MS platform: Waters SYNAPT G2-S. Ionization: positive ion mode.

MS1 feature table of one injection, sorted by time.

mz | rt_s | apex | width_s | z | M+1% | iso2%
947.243 | 462 | 4.6e2 | 2 | 1 | 57 | -
217.044 | 463 | 5.4e2 | 3 | - | - | -
336.991 | 463 | 5.2e2 | 7 | - | - | -
233.238 | 463 | 4.5e2 | 4 | - | - | -
136.011 | 463 | 4.2e2 | 3 | - | - | -
1022.250 | 463 | 4.0e2 | 4 | - | - | -
87.091 | 463 | 3.8e2 | 3 | - | - | -
361.081 | 463 | 7.1e2 | 11 | - | - | -
237.059 | 463 | 6.3e2 | 2 | - | - | -
305.293 | 463 | 5.8e2 | 11 | - | - | -
107.015 | 463 | 4.5e2 | 12 | - | - | -
875.225 | 463 | 3.9e2 | 2 | 1 | 54 | -
347.169 | 464 | 5.2e2 | 18 | - | - | -
687.169 | 464 | 5.1e2 | 6 | - | - | -
834.200 | 464 | 8.1e2 | 13 | - | - | -
136.009 | 464 | 5.6e2 | 5 | - | - | -
255.129 | 464 | 3.8e2 | 9 | - | - | -
233.078 | 464 | 3.8e2 | 6 | - | - | -
145.028 | 466 | 5.4e2 | 3 | - | - | -
190.197 | 466 | 4.1e2 | 6 | - | - | -
219.081 | 466 | 3.9e2 | 7 | - | - | -
417.050 | 467 | 7.0e2 | 11 | - | - | -
262.053 | 467 | 6.3e2 | 2 | - | - | -
471.071 | 467 | 4.4e2 | 3 | - | - | -
909.213 | 467 | 4.4e2 | 7 | 1 | 54 | -
835.201 | 467 | 6.6e2 | 10 | - | - | -
336.995 | 467 | 6.3e2 | 3 | - | - | -
761.177 | 467 | 4.5e2 | 3 | 1 | 64 | -
176.070 | 467 | 4.5e2 | 9 | - | - | -
281.143 | 467 | 4.0e2 | 4 | - | - | -
949.239 | 467 | 5.5e2 | 9 | - | - | -
134.025 | 467 | 4.1e2 | 4 | - | - | -
251.064 | 467 | 3.8e2 | 4 | - | - | -
101.004 | 467 | 4.6e2 | 4 | - | - | -
150.026 | 468 | 4.2e2 | 2 | - | - | -
612.159 | 469 | 4.5e2 | 4 | - | - | -
511.067 | 469 | 4.4e2 | 3 | - | - | -
132.016 | 469 | 4.5e2 | 7 | - | - | -
217.044 | 469 | 4.5e2 | 5 | - | - | -
874.223 | 469 | 4.3e2 | 4 | - | - | -
471.076 | 469 | 4.2e2 | 3 | - | - | -
147.045 | 469 | 4.0e2 | 4 | - | - | -
253.023 | 470 | 4.3e2 | 4 | - | - | -
269.107 | 470 | 4.2e2 | 6 | - | - | -
906.214 | 471 | 7.5e2 | 3 | - | - | -
411.098 | 471 | 7.3e2 | 3 | - | - | -
873.224 | 471 | 4.1e2 | 23 | - | - | -
118.000 | 471 | 4.0e2 | 2 | - | - | -
980.227 | 471 | 7.0e2 | 5 | - | - | -
427.066 | 471 | 4.9e2 | 9 | - | - | -
907.224 | 471 | 4.6e2 | 2 | - | - | -
982.232 | 472 | 6.1e2 | 9 | - | - | -
908.224 | 472 | 5.0e2 | 2 | - | - | -
611.163 | 472 | 3.8e2 | 2 | - | - | -
324.183 | 472 | 5.6e2 | 3 | - | - | -
310.805 | 472 | 4.3e2 | 5 | - | - | -
364.176 | 473 | 5.0e2 | 10 | - | - | -
221.076 | 473 | 4.9e2 | 2 | - | - | -
237.058 | 473 | 4.1e2 | 5 | - | - | -
289.284 | 473 | 5.3e2 | 2 | - | - | -
417.049 | 473 | 4.9e2 | 3 | - | - | -
610.159 | 474 | 7.5e2 | 4 | - | - | -
250.070 | 474 | 6.9e2 | 11 | - | - | -
284.322 | 474 | 4.4e2 | 2 | - | - | -
263.050 | 474 | 3.8e2 | 6 | - | - | -
281.142 | 476 | 4.9e2 | 3 | - | - | -
265.045 | 477 | 4.7e2 | 3 | - | - | -
980.231 | 477 | 5.9e2 | 8 | 1 | 62 | -
514.516 | 477 | 7.6e2 | 2 | 1 | 45 | -
908.212 | 477 | 5.4e2 | 7 | - | - | -
212.135 | 477 | 4.2e2 | 8 | - | - | -
250.071 | 478 | 7.8e2 | 20 | - | - | -
686.173 | 478 | 6.2e2 | 2 | - | - | -
463.089 | 478 | 4.2e2 | 5 | - | - | -
687.169 | 478 | 5.1e2 | 17 | - | - | -
350.103 | 478 | 4.2e2 | 2 | - | - | -
908.217 | 479 | 5.2e2 | 4 | - | - | -
536.141 | 479 | 4.1e2 | 10 | - | - | -
131.050 | 480 | 3.9e2 | 3 | - | - | -
132.014 | 480 | 5.2e2 | 5 | - | - | -
427.069 | 481 | 5.6e2 | 2 | - | - | -
835.204 | 482 | 4.8e2 | 1 | - | - | -
907.210 | 482 | 6.5e2 | 5 | - | - | -
909.216 | 482 | 4.0e2 | 10 | - | - | -
237.049 | 482 | 6.1e2 | 2 | - | - | -
611.157 | 482 | 5.1e2 | 6 | - | - | -
182.186 | 482 | 4.0e2 | 7 | - | - | -
322.167 | 482 | 3.8e2 | 7 | - | - | -
514.518 | 484 | 5.3e2 | 2 | - | - | -
281.144 | 484 | 6.7e2 | 8 | - | - | -
237.060 | 485 | 3.8e2 | 5 | - | - | -
447.114 | 486 | 4.9e2 | 5 | - | - | -
134.025 | 486 | 4.1e2 | 5 | - | - | -
760.181 | 487 | 8.3e2 | 6 | - | - | -
761.183 | 487 | 6.6e2 | 7 | - | - | -
527.041 | 487 | 3.8e2 | 5 | - | - | -
178.056 | 487 | 4.1e2 | 6 | - | - | -
233.075 | 487 | 3.8e2 | 2 | - | - | -
982.231 | 487 | 6.3e2 | 6 | 1 | 48 | -
427.063 | 487 | 5.8e2 | 1 | - | - | -
347.170 | 487 | 4.8e2 | 3 | - | - | -
835.198 | 487 | 4.6e2 | 2 | - | - | -
117.999 | 487 | 3.9e2 | 11 | - | - | -
486.482 | 487 | 5.0e2 | 8 | - | - | -
252.029 | 487 | 4.3e2 | 4 | - | - | -
295.123 | 488 | 5.2e2 | 1 | - | - | -
471.072 | 488 | 4.7e2 | 3 | - | - | -
263.050 | 488 | 4.2e2 | 3 | - | - | -
137.006 | 488 | 4.1e2 | 5 | - | - | -
150.023 | 488 | 4.0e2 | 3 | - | - | -
337.084 | 488 | 8.0e2 | 14 | - | - | -
237.050 | 488 | 7.8e2 | 3 | - | - | -
269.108 | 488 | 5.1e2 | 2 | - | - | -
429.105 | 489 | 7.5e2 | 5 | - | - | -
411.095 | 489 | 8.6e2 | 17 | - | - | -
161.048 | 489 | 5.0e2 | 6 | - | - | -
163.039 | 489 | 7.0e2 | 10 | - | - | -
364.176 | 489 | 5.1e2 | 18 | - | - | -
284.320 | 489 | 4.0e2 | 5 | - | - | -
1054.247 | 489 | 3.8e2 | 4 | - | - | -
455.099 | 490 | 7.3e2 | 6 | - | - | -
980.227 | 490 | 5.6e2 | 3 | - | - | -
79.054 | 490 | 3.7e2 | 12 | - | - | -
758.196 | 490 | 7.2e2 | 1 | - | - | -
173.058 | 490 | 6.6e2 | 3 | - | - | -
212.089 | 490 | 6.4e2 | 6 | - | - | -
981.227 | 490 | 5.8e2 | 3 | - | - | -
427.063 | 490 | 5.0e2 | 2 | - | - | -
336.995 | 490 | 4.3e2 | 3 | - | - | -
982.244 | 490 | 4.1e2 | 3 | - | - | -
350.104 | 491 | 5.6e2 | 4 | - | - | -
684.162 | 491 | 8.3e2 | 3 | - | - | -
760.174 | 491 | 5.7e2 | 3 | - | - | -
908.212 | 491 | 5.7e2 | 20 | - | - | -
147.044 | 491 | 5.4e2 | 3 | - | - | -
190.197 | 492 | 5.6e2 | 2 | - | - | -
347.168 | 492 | 5.1e2 | 1 | - | - | -
427.057 | 492 | 4.4e2 | 1 | - | - | -
324.183 | 492 | 6.6e2 | 11 | - | - | -
205.084 | 492 | 3.8e2 | 8 | - | - | -
237.050 | 493 | 7.0e2 | 2 | - | - | -
906.210 | 493 | 6.2e2 | 2 | - | - | -
907.218 | 493 | 7.9e2 | 13 | - | - | -
427.066 | 493 | 5.7e2 | 6 | - | - | -
217.044 | 493 | 6.0e2 | 3 | - | - | -
527.040 | 493 | 4.5e2 | 2 | - | - | -
761.178 | 493 | 3.9e2 | 2 | - | - | -
906.213 | 493 | 7.5e2 | 5 | - | - | -
295.121 | 493 | 4.6e2 | 2 | - | - | -
835.196 | 493 | 4.5e2 | 5 | - | - | -
949.236 | 493 | 4.1e2 | 7 | 1 | 53 | -
219.007 | 494 | 6.3e2 | 10 | - | - | -
305.290 | 494 | 5.5e2 | 2 | - | - | -
362.357 | 494 | 4.1e2 | 7 | - | - | -
1055.245 | 494 | 3.8e2 | 7 | - | - | -
908.221 | 494 | 5.4e2 | 2 | - | - | -
687.170 | 494 | 4.5e2 | 4 | - | - | -
313.026 | 494 | 5.8e2 | 3 | - | - | -
221.076 | 494 | 5.6e2 | 2 | - | - | -
445.081 | 494 | 4.1e2 | 5 | - | - | -
252.028 | 494 | 3.9e2 | 10 | - | - | -
214.247 | 494 | 3.8e2 | 19 | - | - | -
515.515 | 496 | 3.9e2 | 7 | - | - | -
137.005 | 496 | 3.8e2 | 6 | - | - | -
336.990 | 498 | 5.7e2 | 7 | - | - | -
685.178 | 498 | 6.0e2 | 6 | - | - | -
253.026 | 498 | 4.3e2 | 11 | - | - | -
347.169 | 499 | 5.3e2 | 8 | - | - | -
237.058 | 499 | 4.9e2 | 7 | - | - | -
907.208 | 499 | 5.6e2 | 2 | - | - | -
486.484 | 499 | 5.5e2 | 2 | - | - | -
471.073 | 500 | 5.2e2 | 8 | - | - | -
350.102 | 500 | 4.0e2 | 8 | - | - | -
152.115 | 500 | 4.5e2 | 3 | - | - | -
834.186 | 500 | 4.0e2 | 7 | - | - | -
262.051 | 501 | 7.0e2 | 3 | - | - | -
906.222 | 501 | 5.2e2 | 9 | - | - | -
981.232 | 501 | 5.0e2 | 9 | - | - | -
761.186 | 501 | 4.6e2 | 10 | - | - | -
429.106 | 501 | 5.9e2 | 3 | - | - | -
322.171 | 502 | 5.2e2 | 2 | - | - | -
240.260 | 502 | 4.0e2 | 3 | - | - | -
445.075 | 502 | 4.5e2 | 24 | - | - | -
253.024 | 503 | 4.2e2 | 3 | - | - | -
1054.245 | 503 | 3.8e2 | 5 | - | - | -
132.015 | 503 | 4.7e2 | 7 | - | - | -
284.320 | 503 | 3.9e2 | 1 | - | - | -
908.216 | 503 | 6.0e2 | 6 | - | - | -
276.278 | 503 | 5.8e2 | 4 | - | - | -
761.186 | 504 | 5.4e2 | 1 | - | - | -
981.235 | 504 | 5.1e2 | 3 | 1 | 91 | -
980.223 | 504 | 4.6e2 | 5 | - | - | -
458.456 | 504 | 6.0e2 | 1 | - | - | -
427.067 | 504 | 7.8e2 | 4 | - | - | -
130.132 | 504 | 5.0e2 | 4 | - | - | -
233.077 | 504 | 4.4e2 | 8 | - | - | -
322.167 | 504 | 3.9e2 | 4 | - | - | -
77.005 | 504 | 3.7e2 | 4 | - | - | -
118.000 | 504 | 3.8e2 | 5 | - | - | -
947.239 | 507 | 4.8e2 | 3 | - | - | -
